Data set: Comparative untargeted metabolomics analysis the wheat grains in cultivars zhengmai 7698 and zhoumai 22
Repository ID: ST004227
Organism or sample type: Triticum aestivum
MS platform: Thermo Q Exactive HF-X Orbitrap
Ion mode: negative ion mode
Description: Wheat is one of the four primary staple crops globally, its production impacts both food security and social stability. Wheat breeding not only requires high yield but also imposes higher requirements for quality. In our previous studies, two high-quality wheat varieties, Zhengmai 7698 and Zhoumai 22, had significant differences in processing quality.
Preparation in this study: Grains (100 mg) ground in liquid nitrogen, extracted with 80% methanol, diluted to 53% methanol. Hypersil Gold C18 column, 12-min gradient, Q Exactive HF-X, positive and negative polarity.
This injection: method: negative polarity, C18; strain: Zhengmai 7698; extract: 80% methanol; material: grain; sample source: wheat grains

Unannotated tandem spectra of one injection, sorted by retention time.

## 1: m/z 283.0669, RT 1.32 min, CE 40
59.0126 269
71.0127 273
72.9919 535
73.0290 110
85.0284 203
89.0232 250
101.0233 376
103.0027 149
113.0233 304
133.0133 213
154.0633 115
163.0240 434
193.0348 750
283.0677 999

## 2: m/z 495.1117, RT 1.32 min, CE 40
55.0120 30
55.0147 23
78.9578 796
96.9685 205
150.9792 311
152.9949 796
171.0056 345
213.0179 30
223.0026 33
241.0120 88
301.0020 100
315.0491 168
421.0762 297
495.1120 999

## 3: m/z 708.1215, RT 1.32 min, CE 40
108.9016 621
218.9424 378
218.9623 403
218.9822 289
219.0085 234
300.9489 238
300.9985 999
353.3628 214

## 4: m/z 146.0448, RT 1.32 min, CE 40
64.3797 889
64.5509 861
74.4559 830
92.9078 999
116.0440 976

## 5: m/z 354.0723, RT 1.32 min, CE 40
78.9579 330
96.9685 999
214.9495 31
242.0795 23
354.0721 59

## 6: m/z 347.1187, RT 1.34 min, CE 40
53.9930 46
56.0367 44
75.0082 167
78.9578 999
96.9684 289
135.0509 103
165.0396 743
183.9266 49
186.0765 54
214.9693 48
215.1182 50
215.2002 153
215.2117 159
300.9754 156

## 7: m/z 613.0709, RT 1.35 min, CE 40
108.9008 999
125.1290 92
216.9906 97
300.9701 309
301.0142 233
432.0665 120

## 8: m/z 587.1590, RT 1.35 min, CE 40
78.9579 234
85.9306 31
89.0247 36
152.9953 358
171.0059 159
245.0431 999
300.9724 91
301.0121 86
388.6885 38
503.1682 71
571.4016 34

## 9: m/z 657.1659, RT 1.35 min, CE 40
78.9586 273
120.8365 66
152.9949 999
214.7704 339
297.8271 66
300.9816 210
308.7527 66
391.7247 73
461.2728 67
529.6285 61
541.0547 66

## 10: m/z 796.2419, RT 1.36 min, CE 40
62.3964 137
90.5484 78
91.4725 92
109.4973 84
139.3113 82
215.5170 999
256.3237 102
300.9893 280
403.5446 101
539.1454 165

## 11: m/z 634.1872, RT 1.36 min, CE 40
51.1028 129
62.5027 150
62.5164 240
114.2329 150
180.5500 165
217.3819 150
242.0824 229
300.9621 359
301.0038 999

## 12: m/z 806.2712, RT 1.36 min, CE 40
79.0363 253
217.1761 290
300.9423 261
301.0029 999

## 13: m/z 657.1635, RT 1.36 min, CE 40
52.9308 76
78.9581 141
92.9465 76
152.9949 999
300.9723 173
301.0135 148
420.4034 79

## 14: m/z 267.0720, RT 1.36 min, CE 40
57.0335 23
59.0126 139
71.0126 158
75.0076 68
85.0283 168
87.0076 70
89.0232 61
95.0127 31
99.0076 49
103.0025 18
113.0233 278
117.0184 23
249.0610 31
267.0722 999

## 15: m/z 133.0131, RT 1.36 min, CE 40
54.4052 796
113.2737 781
115.0037 999
119.5290 729
130.5086 839

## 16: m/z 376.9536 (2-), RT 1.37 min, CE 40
59.0126 145
71.0126 95
89.0232 226
101.0242 47
113.0245 70
119.0338 89
143.0354 26
161.0463 32
179.0551 127
215.0320 190
300.9684 66
301.0132 62
341.1087 999
708.9275 37

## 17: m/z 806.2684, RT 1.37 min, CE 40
280.0164 437
300.9711 999
301.0368 598
458.0166 361
503.1638 429
589.1620 371
638.6004 316
708.9750 422

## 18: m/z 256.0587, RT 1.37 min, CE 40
105.8665 193
112.9147 193
146.0921 198
168.0408 237
177.8348 214
181.8445 199
246.1035 247
256.0615 999

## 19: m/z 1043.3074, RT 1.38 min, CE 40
89.8705 195
188.2094 227
300.9449 342
301.0015 943
401.9453 227
534.6990 215
539.1368 999
614.4291 226
614.5391 220
656.5792 200
710.6987 197

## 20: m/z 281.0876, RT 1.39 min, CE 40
57.0334 45
59.0127 88
71.0127 230
85.0284 294
87.0077 112
89.0233 27
95.0127 39
103.0025 26
113.0233 494
129.0183 33
131.0340 22
205.0716 68
249.0614 39
281.0879 999

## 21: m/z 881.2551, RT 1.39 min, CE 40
98.9623 147
129.0293 146
130.8347 133
159.0908 128
301.0012 999
437.9711 166
479.5349 142
539.1418 177
708.9341 304
777.7109 166

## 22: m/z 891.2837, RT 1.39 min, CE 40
90.0406 81
215.2255 999
300.9901 292
309.9317 81
323.8753 91
397.2595 106
769.1226 93

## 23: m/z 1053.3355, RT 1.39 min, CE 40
100.9495 240
300.9719 999
301.0155 566
503.1673 384
647.9073 274
710.1216 333

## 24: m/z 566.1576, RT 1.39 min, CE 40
61.9871 999
300.9968 54

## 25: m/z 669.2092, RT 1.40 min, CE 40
75.0079 240
83.0316 79
129.0198 110
158.8610 83
165.0393 999
192.2155 101
233.7856 94
300.9749 472
301.0170 147
316.7517 82
401.1084 90

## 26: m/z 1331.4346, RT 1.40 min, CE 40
167.9375 100
179.0553 237
186.0326 107
221.0658 110
300.8945 94
300.9493 198
301.0057 522
665.2163 999
714.1292 150
821.6533 114
827.2675 420
829.0225 105
863.2649 100
1015.0858 96

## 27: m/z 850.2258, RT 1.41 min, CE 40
78.9580 820
83.9101 119
96.9691 358
254.1525 132
300.9642 231
301.0160 356
346.0572 999
506.6905 143
734.1077 142
805.6815 129

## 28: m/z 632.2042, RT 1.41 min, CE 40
59.0129 23
89.0237 21
128.0343 999
213.9025 179
213.9287 38
301.0032 46
503.1601 92

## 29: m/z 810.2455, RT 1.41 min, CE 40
69.0497 171
152.9890 216
300.9698 999
301.0130 942
306.0784 386
482.2026 192
712.6077 648

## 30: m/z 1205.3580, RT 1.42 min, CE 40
98.0006 105
147.8679 111
193.0673 119
278.1959 106
300.9865 999
701.1984 232
710.5967 145
710.7297 318

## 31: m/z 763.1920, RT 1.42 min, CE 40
78.9579 614
96.9598 136
96.9684 999
158.8708 51
300.9914 272
458.1537 52
510.9716 44
608.2039 42
711.2640 62

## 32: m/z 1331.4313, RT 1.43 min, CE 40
101.0228 131
127.8665 64
179.0546 125
216.0360 529
216.0624 182
221.0645 108
300.9814 139
665.2169 999
744.4945 80
827.2699 481

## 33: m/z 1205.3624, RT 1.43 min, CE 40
166.1837 185
300.9759 999
301.0339 480
338.3027 197
503.1581 192
701.1890 586
712.3984 275

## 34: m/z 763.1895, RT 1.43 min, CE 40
78.9579 519
96.9587 200
96.9684 999
150.0359 36
300.9795 258
301.0222 69
709.1292 62
730.5219 42

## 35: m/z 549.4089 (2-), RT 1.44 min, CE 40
85.0284 24
87.0077 43
89.0233 257
101.0233 146
113.0234 112
119.0338 56
143.0340 32
161.0447 55
179.0555 200
213.4280 54
221.0665 171
323.0983 22
341.1096 25
503.1625 999

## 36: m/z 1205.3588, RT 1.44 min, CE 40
103.1268 178
250.9899 198
300.9765 999
364.2447 175
389.1641 177
625.3428 171
701.1922 300
709.5796 362

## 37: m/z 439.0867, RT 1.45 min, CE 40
78.9579 293
96.9599 212
96.9692 999
214.1542 38
439.0865 71

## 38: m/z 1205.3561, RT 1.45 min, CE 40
213.7594 257
213.7872 227
213.8127 194
300.7503 193
300.9699 999
301.0203 606
327.9984 185
507.2557 202
535.0375 182
546.5305 215
665.2219 306
701.1945 482
712.3053 228
712.4731 303

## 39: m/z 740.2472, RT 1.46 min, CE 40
168.2120 62
213.7675 999
236.0805 84
300.9963 286
397.8990 68
487.7259 84

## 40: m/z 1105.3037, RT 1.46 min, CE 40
97.9202 176
300.9813 999
306.1988 201
483.9729 264
813.1482 227

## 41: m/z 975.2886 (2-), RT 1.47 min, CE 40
300.9978 999
709.9248 312
1548.9829 129

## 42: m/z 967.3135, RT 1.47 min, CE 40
177.0316 230
239.8807 227
287.7687 192
300.9806 999
341.7112 215
557.2444 251

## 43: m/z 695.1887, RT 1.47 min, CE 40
65.0360 93
111.0097 113
159.8349 132
191.0552 999
300.9944 688
397.1764 117
448.0748 119
532.2272 108
616.1704 106

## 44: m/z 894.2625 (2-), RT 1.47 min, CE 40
170.1844 48
178.8847 49
186.2299 48
203.1365 45
213.2389 131
213.2641 999
234.0253 57
264.5572 49
300.9786 214
301.0210 89
472.5607 49
804.5992 51

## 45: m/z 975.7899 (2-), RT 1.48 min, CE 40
154.2402 221
300.9707 999
301.0152 866
480.1760 196
710.6411 579
816.8892 227
1163.5702 265

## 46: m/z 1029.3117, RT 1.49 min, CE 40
165.0177 106
250.8917 77
301.0008 999
525.1396 437
581.4426 100
716.9738 360

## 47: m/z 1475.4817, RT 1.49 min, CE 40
108.0454 75
111.9789 73
137.0954 73
270.9015 78
285.0925 71
300.9267 114
300.9899 525
301.0467 139
576.4664 80
665.0446 79
716.9056 116
717.1658 70
1017.3093 91
1475.4752 999

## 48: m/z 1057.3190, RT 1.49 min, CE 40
96.9595 229
235.9869 266
300.9859 999
465.0916 209
503.1748 231
761.7982 251
792.0383 295

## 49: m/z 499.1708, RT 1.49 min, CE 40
94.9412 53
97.0040 198
113.0245 68
114.0307 232
157.0358 999
216.9955 75
267.0784 62
300.9825 339
341.1134 93
375.3000 70
445.1882 103
467.2437 58
499.1695 241

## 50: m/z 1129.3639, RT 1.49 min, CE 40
89.0240 214
179.0572 263
221.0714 192
269.9816 185
300.9797 999
378.8871 201
470.0357 211
625.2049 558
710.8889 339

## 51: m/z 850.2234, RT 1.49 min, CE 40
78.9584 591
136.1469 179
205.2614 186
301.0013 999
346.0606 591
710.8593 191

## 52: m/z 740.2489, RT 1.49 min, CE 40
52.0740 90
96.0895 102
99.9656 91
116.0349 135
184.0340 103
225.9088 108
236.0808 107
300.9957 999
350.0710 95
483.4018 114
712.1061 353

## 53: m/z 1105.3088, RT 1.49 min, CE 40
96.9692 100
299.3575 107
300.9917 999
601.1514 110
652.1542 92
693.6294 102
711.7054 295
901.2198 99
941.9149 92

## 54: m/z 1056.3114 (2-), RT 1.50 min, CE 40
212.4812 264
221.4894 450
221.5100 459
237.5548 216
259.6949 215
262.9357 213
300.9140 224
300.9725 999
301.0327 441
311.6810 212
1317.5963 237

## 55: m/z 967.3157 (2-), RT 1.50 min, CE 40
215.2590 217
215.2834 816
215.3038 998
215.3238 570
300.9631 809
301.0140 999
398.1760 250
536.8499 265
710.3098 318
1187.6118 284

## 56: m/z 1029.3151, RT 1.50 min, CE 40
92.8676 110
153.0175 154
243.0511 172
300.9705 237
301.0109 284
525.1417 999
540.3499 118

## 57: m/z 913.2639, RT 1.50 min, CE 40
161.1806 135
186.0705 147
300.9982 999
315.0040 162
634.9871 180
710.2489 273

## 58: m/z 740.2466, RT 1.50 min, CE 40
77.9561 246
236.0792 595
300.9734 999
301.0159 542
480.1702 301
710.4715 383
710.5901 377
725.8506 291

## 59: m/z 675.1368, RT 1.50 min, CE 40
50.0671 173
55.0534 154
59.0130 258
133.0145 465
159.0066 192
171.0407 181
221.0698 201
300.9792 999
503.1646 342
538.3857 179
592.3968 169

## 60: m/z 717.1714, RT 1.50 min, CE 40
51.9757 182
87.0084 999
127.0015 224
151.0022 231
208.9643 205
213.0042 719
300.9692 802
301.0132 774
489.6576 209
507.8557 225
581.4697 245
709.9959 437
710.1304 393

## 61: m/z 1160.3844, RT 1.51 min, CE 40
120.1094 81
149.8590 83
158.8657 90
169.1629 83
214.1544 999
214.1803 338
269.7160 99
300.9807 290
301.1841 78
407.4778 89
823.0561 98

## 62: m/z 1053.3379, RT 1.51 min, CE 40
300.9758 999
301.0176 510
301.0379 255
309.0839 234
710.8401 480
819.0064 267

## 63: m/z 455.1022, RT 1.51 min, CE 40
68.9947 272
112.9845 999
227.9365 39
234.0970 37
300.9744 169
301.0162 93
341.1112 71
409.0924 38

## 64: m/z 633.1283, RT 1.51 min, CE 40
80.9079 105
128.0344 547
129.0192 230
129.0382 162
191.9970 103
300.9985 999
366.9787 106
503.1693 232
533.3329 120

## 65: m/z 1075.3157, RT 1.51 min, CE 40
103.8590 142
300.9846 999
633.3256 141
710.7400 265

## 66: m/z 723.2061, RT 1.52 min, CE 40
78.9586 666
85.0290 231
96.9595 356
96.9687 999
300.9963 733
314.6983 194
335.6934 184
710.5359 279

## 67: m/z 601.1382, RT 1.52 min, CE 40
78.9578 501
96.9597 481
96.9691 999
300.9874 100
601.1397 71

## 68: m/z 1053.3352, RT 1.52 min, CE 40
215.2564 171
300.9751 999
301.0241 322
311.1383 168
431.3462 182
532.5426 182
682.6261 196
711.3224 171
711.5544 149
967.0822 177

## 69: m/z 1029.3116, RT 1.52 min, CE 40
132.8773 127
147.8615 135
153.0176 297
159.1048 149
162.8817 172
207.0288 154
215.8131 999
215.8387 276
243.0517 284
300.9774 289
525.1427 913

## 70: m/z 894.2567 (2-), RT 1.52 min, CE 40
124.7621 141
198.7117 134
213.6589 286
213.6782 888
213.6985 868
213.7197 400
213.7453 243
249.7889 123
300.9922 999
643.2715 153
709.9659 196
1424.4441 167

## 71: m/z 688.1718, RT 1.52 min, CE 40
67.0627 257
220.1298 276
264.1952 240
300.9840 999
301.0460 238
346.0590 262
545.2421 277

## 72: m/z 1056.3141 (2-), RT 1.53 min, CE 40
213.5500 999
213.5760 317
221.2147 69
300.9944 361
536.2974 86

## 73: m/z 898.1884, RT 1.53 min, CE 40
62.4912 187
62.4943 351
75.3904 159
131.5494 150
171.9464 237
210.3369 140
301.0009 999
709.4547 329

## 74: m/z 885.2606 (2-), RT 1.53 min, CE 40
175.9489 95
195.3281 104
213.3735 999
213.3996 826
300.9857 516
414.9675 89
1074.4189 103
1303.9799 115
1397.3577 129

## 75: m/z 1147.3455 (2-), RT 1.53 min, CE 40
158.6643 200
180.3842 191
187.2335 183
221.4872 230
221.5084 417
300.9516 401
301.0072 999
423.4575 219
494.6504 186
689.7612 219
711.8669 285
1834.8563 205

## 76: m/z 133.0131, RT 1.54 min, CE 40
65.6727 757
67.3739 999

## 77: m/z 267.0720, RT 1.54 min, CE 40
57.0334 25
59.0126 123
71.0126 168
75.0076 70
85.0283 168
87.0075 74
89.0232 75
95.0126 25
99.0077 53
113.0233 239
117.0182 24
214.1653 55
249.0616 36
267.0722 999

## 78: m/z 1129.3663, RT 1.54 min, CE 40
101.8527 196
250.2220 214
300.9727 999
301.0149 629
309.2118 249
558.5632 216
591.8649 209
625.2103 736
679.7023 212
709.6166 471

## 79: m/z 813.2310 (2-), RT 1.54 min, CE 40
182.7986 210
212.0536 201
300.9785 999
328.7119 232
395.7505 228
709.9707 440
1205.4740 226

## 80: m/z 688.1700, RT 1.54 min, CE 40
53.0639 276
77.0353 292
163.8477 287
194.7753 342
300.9984 999

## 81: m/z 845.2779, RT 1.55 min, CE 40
59.0131 180
149.0739 126
262.8956 145
300.9817 999
503.1696 559
606.5330 139
693.8047 150
709.4940 220
709.6191 150

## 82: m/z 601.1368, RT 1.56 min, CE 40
78.9579 397
96.9597 695
96.9691 999
300.9700 76
301.0145 62
601.1396 106

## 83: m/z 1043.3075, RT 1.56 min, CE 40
107.9017 106
124.8230 109
172.5321 107
216.3706 999
227.4971 120
300.9734 182
351.5439 117
539.1486 277

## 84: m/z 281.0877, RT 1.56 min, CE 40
57.0334 42
59.0126 91
71.0126 269
85.0283 329
87.0076 118
95.0126 39
103.0032 31
111.0088 23
113.0233 532
129.0196 30
131.0350 25
205.0710 67
249.0644 31
281.0878 999

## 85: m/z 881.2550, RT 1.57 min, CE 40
62.4612 412
62.4647 180
69.7232 191
71.5579 206
80.6249 202
91.2744 228
137.4733 249
301.0087 999
328.6391 235
710.7379 280

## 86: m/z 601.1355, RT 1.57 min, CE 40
78.9577 449
96.9596 756
96.9690 999
215.2186 172
215.2435 34
300.9904 56
380.8839 23
418.7263 22
601.1362 117

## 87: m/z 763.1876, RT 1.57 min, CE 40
78.9579 599
96.9600 999
96.9695 757
193.1510 50
249.7933 51
300.9657 120
301.0077 182

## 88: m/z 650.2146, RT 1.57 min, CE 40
102.0557 304
128.0354 193
146.0450 999
218.8490 148
300.9964 727
631.9437 138
648.2180 143

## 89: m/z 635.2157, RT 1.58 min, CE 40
56.0395 68
113.0359 278
114.0200 196
131.0451 816
198.0757 71
214.1435 162
214.1678 999
229.1509 80
292.9897 83
300.9987 302
331.3833 68
503.1706 183

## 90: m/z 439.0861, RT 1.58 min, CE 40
78.9579 317
96.9597 649
96.9691 999
214.1501 34
214.1765 39
439.0868 70

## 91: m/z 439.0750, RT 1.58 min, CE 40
78.9579 296
96.9598 690
96.9692 999
300.9846 25
